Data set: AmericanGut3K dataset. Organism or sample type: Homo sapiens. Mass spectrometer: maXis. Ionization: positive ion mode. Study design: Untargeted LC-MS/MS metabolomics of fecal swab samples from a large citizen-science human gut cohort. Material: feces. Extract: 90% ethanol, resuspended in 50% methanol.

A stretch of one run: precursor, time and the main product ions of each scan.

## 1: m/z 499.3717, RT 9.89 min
m/z 87.047=69,98.986=64,116.994=57,119.074=37,133.021=185,145.085=59,203.131=32,226.176=27,261.168=36,264.275=26,411.301=27,437.213=29,457.278=47,457.331=56,469.421=45,475.400=29,480.073=55,482.237=26,483.272=29,497.235=63,497.390=39,499.374=1000.

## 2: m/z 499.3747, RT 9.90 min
m/z 87.047=126,98.984=91,133.021=449,175.152=60,203.133=63,227.199=30,267.164=51,319.202=89,333.119=46,407.286=33,411.319=84,457.273=54,457.357=65,457.396=28,464.380=56,475.384=51,476.398=49,496.581=81,497.177=28,497.235=77,497.345=46,499.375=1000.

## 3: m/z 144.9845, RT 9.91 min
m/z 121.966=1000,131.962=128.

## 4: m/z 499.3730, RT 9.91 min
m/z 87.046=74,98.984=33,119.086=34,133.026=75,133.976=31,204.134=49,222.139=32,226.992=39,267.176=43,350.186=31,393.318=31,411.324=59,457.292=44,457.351=37,458.341=38,483.357=36,496.242=36,496.567=82,497.240=62,497.353=61,497.397=40,499.372=1000.

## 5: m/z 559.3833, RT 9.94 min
m/z 85.102=99,87.043=47,113.069=81,169.088=52,207.040=73,226.117=94,248.178=52,285.134=65,349.179=65,369.229=52,443.235=50,457.321=89,474.282=55,499.374=290,516.310=63,517.327=57,543.469=52,553.301=44,556.407=78,556.499=50,557.421=50,559.383=1000.

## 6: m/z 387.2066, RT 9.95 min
m/z 223.064=198,341.195=581,368.213=247,371.225=581,385.251=1000,385.296=654.

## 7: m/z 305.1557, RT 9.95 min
m/z 90.056=49,195.929=72,303.102=44,303.149=121,303.268=57,305.156=1000.

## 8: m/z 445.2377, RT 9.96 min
m/z 134.090=50,279.148=38,285.127=41,341.192=61,342.192=47,384.196=52,385.245=72,399.170=45,399.223=88,426.307=65,427.202=59,442.285=38,443.293=234,443.334=243,445.242=1000.

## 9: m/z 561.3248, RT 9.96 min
m/z 91.056=45,109.097=40,117.093=60,124.086=270,198.196=45,264.261=45,309.331=43,310.312=40,415.215=36,480.333=72,485.225=60,500.375=29,507.331=31,513.423=40,516.317=40,546.518=63,558.445=38,559.211=47,559.282=56,559.382=924,559.521=147,561.326=1000.

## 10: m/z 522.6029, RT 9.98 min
m/z 84.045=62,87.059=39,89.059=43,142.944=40,191.180=30,242.283=61,270.316=51,305.304=29,311.142=26,311.950=36,313.322=29,317.174=51,322.041=33,383.276=36,479.329=105,480.335=69,503.294=23,506.531=29,519.276=30,520.290=74,520.589=33,522.597=1000.

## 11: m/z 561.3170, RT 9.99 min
m/z 86.060=38,124.086=117,125.077=77,175.136=52,195.040=46,234.180=41,282.272=57,309.330=35,310.304=46,313.216=43,457.266=35,457.453=38,470.319=46,499.365=74,500.368=52,515.328=44,519.262=65,542.232=54,558.366=68,559.381=834,559.518=199,561.322=1000.

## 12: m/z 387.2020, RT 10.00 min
m/z 283.157=50,302.093=29,334.266=50,341.198=149,371.228=144,385.193=43,385.254=255,387.199=1000.

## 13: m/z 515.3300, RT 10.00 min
m/z 133.091=946,146.866=568,239.151=676,278.733=865,282.297=460,283.262=703,283.284=730,288.834=541,313.193=541,426.157=649,457.146=703,457.337=541,467.370=487,471.321=514,488.995=811,498.433=1000,512.498=433,513.493=487,513.824=568.

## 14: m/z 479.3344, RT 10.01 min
m/z 87.044=140,98.984=1000,124.941=167,167.073=126,170.090=102,189.167=121,267.168=126,268.176=121,312.127=98,382.969=130,386.964=93,435.350=130,459.305=121,465.305=149,476.272=74,477.284=93.

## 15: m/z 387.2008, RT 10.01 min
m/z 82.921=53,126.139=75,274.043=35,308.685=63,341.193=81,343.075=67,370.995=53,371.220=99,385.253=357,385.296=223,385.340=47,387.200=1000.

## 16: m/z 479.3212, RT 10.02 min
m/z 98.984=119,116.992=57,127.035=29,133.083=50,145.050=40,177.112=40,273.173=40,311.133=65,363.173=41,435.352=43,461.385=58,476.292=41,476.379=29,476.407=34,477.195=41,477.459=53,477.733=36,479.322=1000.

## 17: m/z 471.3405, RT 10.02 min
m/z 135.120=1000,335.053=815,468.355=1000,469.315=889,469.350=629.

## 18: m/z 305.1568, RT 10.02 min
m/z 173.122=62,303.106=42,303.141=129,303.184=37,305.157=1000.

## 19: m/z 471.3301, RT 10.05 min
m/z 145.083=54,171.066=48,177.110=37,271.246=32,293.125=37,301.986=45,353.268=58,422.384=65,427.282=61,452.396=48,468.306=43,468.350=86,468.795=41,469.200=41,469.286=30,469.325=82,469.394=37,471.328=1000.

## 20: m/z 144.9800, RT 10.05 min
m/z 121.966=1000,131.962=146,144.981=228.

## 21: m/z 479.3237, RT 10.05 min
m/z 98.983=221,124.937=51,175.954=49,308.114=46,308.889=42,310.073=64,311.291=55,347.139=60,357.282=51,379.287=49,407.340=51,419.014=77,419.190=64,421.159=80,435.342=66,460.290=44,465.372=40,477.306=49,479.326=1000.

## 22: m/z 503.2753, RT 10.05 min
m/z 168.076=57,233.175=60,281.284=93,311.292=123,343.173=76,413.286=52,445.209=63,500.380=123,501.180=66,501.239=57,501.302=71,501.334=76,501.422=63,503.280=1000.

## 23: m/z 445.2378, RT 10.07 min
m/z 177.114=55,183.064=62,341.203=86,354.738=51,382.932=35,399.231=157,429.244=93,443.088=44,443.129=86,443.301=352,443.404=55,445.239=1000.

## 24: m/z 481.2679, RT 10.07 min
m/z 199.132=62,283.178=48,308.102=44,311.138=171,311.271=40,320.303=88,348.180=56,417.437=77,479.231=52,479.323=1000.

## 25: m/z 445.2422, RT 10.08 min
m/z 306.983=40,354.159=32,359.032=38,399.231=208,400.232=48,442.276=46,443.181=42,443.303=302,443.335=257,445.243=1000.

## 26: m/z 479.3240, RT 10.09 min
m/z 87.043=64,98.986=321,116.993=43,118.073=49,124.938=74,140.029=59,169.196=59,242.281=49,279.154=59,311.148=62,311.297=30,405.701=60,422.209=49,434.802=64,435.352=87,435.385=60,465.367=34,477.235=32,477.288=81,479.322=1000.

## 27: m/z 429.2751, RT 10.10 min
m/z 135.082=57,155.022=52,171.134=39,179.070=50,234.234=68,359.204=48,360.244=55,427.247=59,427.303=1000.

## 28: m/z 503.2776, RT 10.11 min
m/z 95.085=54,102.129=40,104.993=35,218.999=48,273.211=63,343.176=44,357.183=33,361.264=40,383.912=46,400.248=69,427.226=42,437.195=35,437.236=42,445.294=48,457.275=123,459.353=44,468.304=35,498.030=61,501.359=217,503.284=1000.

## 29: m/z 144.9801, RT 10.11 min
m/z 103.956=55,121.966=1000,131.963=152,144.981=314.

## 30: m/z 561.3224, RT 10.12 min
m/z 87.043=38,114.032=57,175.149=36,192.895=33,235.207=28,272.123=72,281.013=30,282.243=37,282.273=40,309.331=45,327.334=33,411.273=38,443.978=36,457.274=44,479.306=48,515.163=41,515.326=87,558.378=74,558.514=27,559.385=716,559.516=271,561.323=1000.

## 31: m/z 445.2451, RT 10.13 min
m/z 87.044=38,95.087=46,183.111=31,342.201=51,399.236=139,400.239=56,429.400=38,440.177=34,441.953=46,443.008=34,443.295=495,445.240=1000.

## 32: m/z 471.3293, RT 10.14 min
m/z 87.044=65,140.973=71,175.032=87,198.017=62,268.047=60,283.116=52,319.138=79,353.160=84,373.230=60,405.174=90,406.336=60,408.242=46,443.063=52,451.320=79,468.326=79,468.843=73,469.308=62,471.332=1000.

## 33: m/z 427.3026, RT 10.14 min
m/z 90.058=77,90.968=41,90.981=85,111.023=62,123.043=64,127.038=31,137.040=46,165.089=54,211.144=58,258.881=35,383.234=46,409.304=56,425.199=52,425.285=39,425.412=31,427.302=1000.

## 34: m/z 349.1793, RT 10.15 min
m/z 96.949=738,133.101=429,150.055=1000,347.157=452.

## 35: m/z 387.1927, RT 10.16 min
m/z 135.120=53,175.151=58,177.119=51,206.066=53,213.111=60,216.927=47,341.197=47,342.198=96,383.062=67,385.260=394,387.198=1000.

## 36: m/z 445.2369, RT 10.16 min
m/z 115.073=25,172.087=30,217.073=28,321.709=35,336.902=43,399.240=30,400.243=43,401.251=17,443.012=20,443.308=168,445.241=1000.

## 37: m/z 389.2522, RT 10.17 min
m/z 135.000=78,180.870=59,263.057=46,299.070=76,334.407=93,341.196=166,371.219=59,387.141=51,387.200=1000,389.248=364.

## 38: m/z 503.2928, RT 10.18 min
m/z 126.027=372,165.923=372,168.074=333,247.997=231,335.184=295,387.242=282,404.008=385,437.186=372,457.273=1000,458.259=205,501.187=295,501.347=603,501.435=244.

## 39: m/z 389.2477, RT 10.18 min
m/z 89.059=128,133.082=135,142.082=62,177.109=59,242.105=53,283.159=68,341.157=37,341.189=48,341.736=39,342.201=98,371.220=43,372.227=71,387.198=1000,387.268=48,387.327=68,389.253=299.

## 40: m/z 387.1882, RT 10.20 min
m/z 89.062=356,126.027=305,133.085=280,323.966=229,341.193=1000,342.077=237,372.235=331,385.250=1000,385.284=661.

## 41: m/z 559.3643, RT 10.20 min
m/z 87.044=1000,89.057=321,145.085=420,167.072=457,221.059=482,283.151=395,287.745=198,321.144=235,341.145=284,391.441=198,457.276=408,473.279=309,515.332=618,516.330=766,516.980=296,540.372=309,552.461=222,556.377=704,556.435=408,557.405=408,557.506=259.

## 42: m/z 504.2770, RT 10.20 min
m/z 183.041=237,337.132=194,337.238=344,339.286=215,357.266=355,399.244=398,415.243=215,437.216=290,457.273=1000,459.279=377,462.219=269,484.276=204,501.353=419,502.334=785.

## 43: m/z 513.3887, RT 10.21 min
m/z 80.952=56,86.097=63,133.022=172,137.055=59,157.111=96,177.112=50,261.132=80,283.174=115,304.224=54,304.983=50,345.241=69,353.238=59,425.331=67,465.387=83,469.314=56,488.343=69,496.307=54,497.236=80,510.407=85,511.269=87,511.820=67,513.390=1000.

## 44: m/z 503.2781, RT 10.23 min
m/z 165.093=46,190.895=54,205.195=46,269.151=46,283.268=48,301.154=57,436.972=50,437.072=59,457.277=135,459.278=72,500.329=37,501.342=115,503.285=1000.

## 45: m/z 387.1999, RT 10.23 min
m/z 104.992=34,245.077=34,295.191=27,341.196=40,385.217=44,385.253=163,385.296=99,385.336=28,387.201=1000.

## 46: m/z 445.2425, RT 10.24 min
m/z 122.104=46,252.174=33,283.128=25,290.187=35,341.167=22,341.203=33,399.239=154,400.229=25,427.352=37,437.383=22,443.298=243,443.327=198,445.242=1000.

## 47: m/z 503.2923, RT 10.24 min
m/z 168.075=410,169.892=262,341.183=377,341.303=361,366.284=475,442.126=328,447.276=492,457.282=737,467.274=590,473.252=426,485.408=312,497.823=312,500.296=295,500.366=492,501.004=361,501.330=1000,501.376=951.

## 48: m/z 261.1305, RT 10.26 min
m/z 90.979=102,121.065=73,194.861=44,259.205=49,261.128=1000.

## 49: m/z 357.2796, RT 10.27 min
m/z 133.098=243,147.113=409,153.087=191,175.145=139,177.129=296,183.174=226,195.141=243,209.151=226,216.168=243,229.186=165,251.173=191,275.206=269,322.262=313,355.185=243,355.245=1000,355.279=374,355.409=156.

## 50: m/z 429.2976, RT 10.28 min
m/z 205.829=94,267.102=48,388.371=55,427.301=1000,429.291=485.

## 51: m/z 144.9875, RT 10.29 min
m/z 119.971=32,121.933=31,121.965=1000,131.963=137.

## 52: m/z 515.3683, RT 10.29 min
m/z 104.995=243,141.163=315,177.062=297,255.025=216,280.270=198,311.288=162,345.269=270,405.200=234,416.435=162,428.371=198,453.372=225,469.307=189,473.281=288,480.923=207,495.345=207,498.455=315,512.274=279,512.403=180,512.465=351,513.311=180,513.341=243,513.386=1000.

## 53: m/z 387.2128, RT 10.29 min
m/z 147.112=218,253.110=255,341.194=245,368.390=273,385.180=236,385.255=1000.

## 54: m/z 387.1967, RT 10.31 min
m/z 109.065=51,149.042=76,177.112=76,196.131=97,283.122=71,283.148=39,288.107=39,319.215=62,341.193=83,369.383=48,371.224=60,384.310=37,385.194=37,385.260=117,387.200=1000.

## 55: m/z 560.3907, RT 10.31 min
m/z 87.049=113,143.077=97,145.089=136,301.774=132,313.296=93,330.829=113,399.231=74,411.269=117,457.274=78,469.324=86,494.993=132,513.385=86,515.291=74,515.315=113,541.327=82,547.330=128,557.367=140,557.452=183,558.380=113,558.824=124,558.886=86,560.383=1000.

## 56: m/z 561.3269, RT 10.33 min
m/z 125.019=33,153.161=32,165.875=34,226.950=29,263.230=28,274.874=27,310.309=30,358.276=29,367.231=29,411.258=30,457.283=103,499.973=46,513.378=24,515.317=115,542.398=30,558.217=24,559.139=42,559.258=72,559.384=708,559.475=74,559.516=344,561.323=1000.

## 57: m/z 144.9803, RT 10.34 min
m/z 116.971=40,117.980=36,121.967=1000,123.962=35,131.963=263,144.982=454.

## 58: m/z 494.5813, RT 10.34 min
m/z 87.040=567,98.983=550,116.999=550,127.151=617,158.967=383,175.142=483,185.183=583,203.136=533,274.794=333,283.267=383,293.823=300,303.080=333,325.059=533,435.363=650,465.050=367,465.253=533,471.909=367,481.336=433,489.777=533,492.318=1000.

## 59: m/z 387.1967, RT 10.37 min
m/z 133.094=68,193.008=44,239.241=40,328.207=46,341.165=40,341.192=134,342.190=29,383.471=29,385.215=44,385.253=101,385.340=33,387.200=1000.

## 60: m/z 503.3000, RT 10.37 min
m/z 183.063=244,301.166=252,357.180=214,375.160=191,399.250=198,437.187=168,446.253=160,448.073=267,457.272=298,497.485=191,501.343=1000.
